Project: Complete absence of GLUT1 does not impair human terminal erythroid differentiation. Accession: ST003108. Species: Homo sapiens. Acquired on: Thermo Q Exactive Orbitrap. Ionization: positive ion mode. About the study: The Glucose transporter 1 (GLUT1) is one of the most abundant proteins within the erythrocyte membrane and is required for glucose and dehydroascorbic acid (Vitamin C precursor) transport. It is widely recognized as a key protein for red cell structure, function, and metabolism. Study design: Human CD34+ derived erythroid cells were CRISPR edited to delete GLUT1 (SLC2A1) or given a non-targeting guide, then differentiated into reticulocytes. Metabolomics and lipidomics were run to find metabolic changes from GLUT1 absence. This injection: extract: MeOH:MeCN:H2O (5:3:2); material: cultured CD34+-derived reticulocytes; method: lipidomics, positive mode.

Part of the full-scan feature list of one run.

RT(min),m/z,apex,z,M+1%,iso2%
2.75,168.158,2.8e4,-,-,-
2.75,477.281,2.6e4,-,-,-
2.75,311.185,2.6e4,-,-,-
2.77,235.238,1.4e5,-,-,-
2.77,751.545,5.6e4,-,-,-
2.77,257.168,2.8e4,-,-,-
2.77,540.446,2.2e4,-,-,-
2.79,887.562,1.4e5,-,-,-
2.79,1242.804,1.2e5,-,-,-
2.79,261.180,5.2e4,-,-,-
2.79,469.329,4.0e4,-,-,-
2.79,181.170,3.4e4,-,-,-
2.79,147.157,3.2e4,-,-,-
2.79,489.317,2.9e4,-,-,-
2.79,479.297,2.9e4,-,-,-
2.79,459.305,2.5e4,-,-,-
2.79,424.363,2.5e4,-,-,-
2.81,425.362,1.3e5,-,-,-
2.81,483.416,1.2e5,-,-,-
2.81,665.619,6.8e4,-,-,-
2.81,417.259,4.9e4,-,-,-
2.81,415.244,3.7e4,-,-,-
2.83,461.361,9.0e4,-,-,-
2.83,653.549,5.2e4,-,-,-
2.83,309.227,2.9e4,-,-,-
2.85,860.539,1.2e5,-,-,-
2.85,760.488,1.1e5,-,-,-
2.85,812.611,9.8e4,-,-,-
2.85,1230.802,8.8e4,-,-,-
2.85,421.255,4.1e4,-,-,-
2.85,1116.242,3.2e4,-,-,-
2.88,459.285,1.2e5,-,-,-
2.88,1265.817,7.5e4,1,88,-
2.88,433.254,5.4e4,-,-,-
2.88,491.296,4.5e4,-,-,-
2.90,702.213,1.4e5,-,-,-
2.90,567.343,1.2e5,-,-,-
2.90,704.211,4.6e4,-,-,-
2.90,399.227,3.8e4,-,-,-
2.92,159.041,8.3e4,-,-,-
2.92,260.056,5.9e4,-,-,-
2.92,194.118,4.8e4,-,-,-
2.96,159.033,8.2e4,-,-,-
2.96,981.277,4.5e4,-,-,-
3.00,185.076,7.3e4,-,-,-
3.00,200.096,5.1e4,-,-,-
3.00,1118.239,4.7e4,-,-,-
3.00,980.276,4.1e4,-,-,-
3.04,842.602,1.4e5,1,48,-
3.04,806.604,9.1e4,-,-,-
3.04,157.975,6.7e4,-,-,-
3.04,984.233,3.7e4,-,-,-
3.06,808.621,1.4e5,-,-,-
3.06,158.972,1.2e5,-,-,-
3.06,183.010,7.5e4,-,-,-
3.06,260.154,7.0e4,-,-,-
3.06,172.976,4.8e4,-,-,-
3.08,279.148,9.2e4,-,-,-
3.08,185.082,3.1e4,-,-,-
3.11,844.618,1.4e5,1,54,-
3.11,218.070,4.8e4,-,-,-
3.11,246.137,3.6e4,-,-,-
3.13,730.569,5.0e4,-,-,-
3.13,177.043,3.9e4,-,-,-
3.13,146.165,2.8e4,-,-,-
3.15,804.586,7.9e4,-,-,-
3.15,401.341,3.9e4,-,-,-
3.15,201.002,3.7e4,-,-,-
3.15,1117.244,2.9e4,-,-,-
3.15,201.063,2.9e4,-,-,-
3.17,273.167,5.6e4,-,-,-
3.17,218.106,4.4e4,-,-,-
3.17,247.114,4.1e4,-,-,-
3.17,265.168,2.9e4,-,-,-
3.17,158.049,2.5e4,-,-,-
3.19,685.205,9.6e4,-,-,-
3.19,261.131,6.5e4,-,-,-
3.19,244.061,4.9e4,-,-,-
3.19,175.985,3.6e4,-,-,-
3.19,202.974,3.4e4,-,-,-
3.19,217.111,2.9e4,-,-,-
3.19,220.034,2.8e4,-,-,-
3.21,203.034,5.3e4,-,-,-
3.21,140.996,3.9e4,-,-,-
3.21,201.976,3.8e4,-,-,-
3.21,200.004,3.2e4,-,-,-
3.24,263.092,6.2e4,-,-,-
3.24,205.110,4.6e4,-,-,-
3.24,261.088,2.9e4,-,-,-
3.24,399.227,2.0e4,-,-,-
3.26,484.156,8.1e4,-,-,-
3.26,221.222,4.4e4,-,-,-
3.26,262.150,3.9e4,-,-,-
3.26,177.080,2.9e4,-,-,-
3.26,239.201,1.9e4,-,-,-
3.28,414.270,5.1e4,-,-,-
3.28,466.145,4.4e4,-,-,-
3.28,182.022,3.8e4,-,-,-
3.28,500.129,3.0e4,-,-,-
3.28,199.039,2.4e4,-,-,-
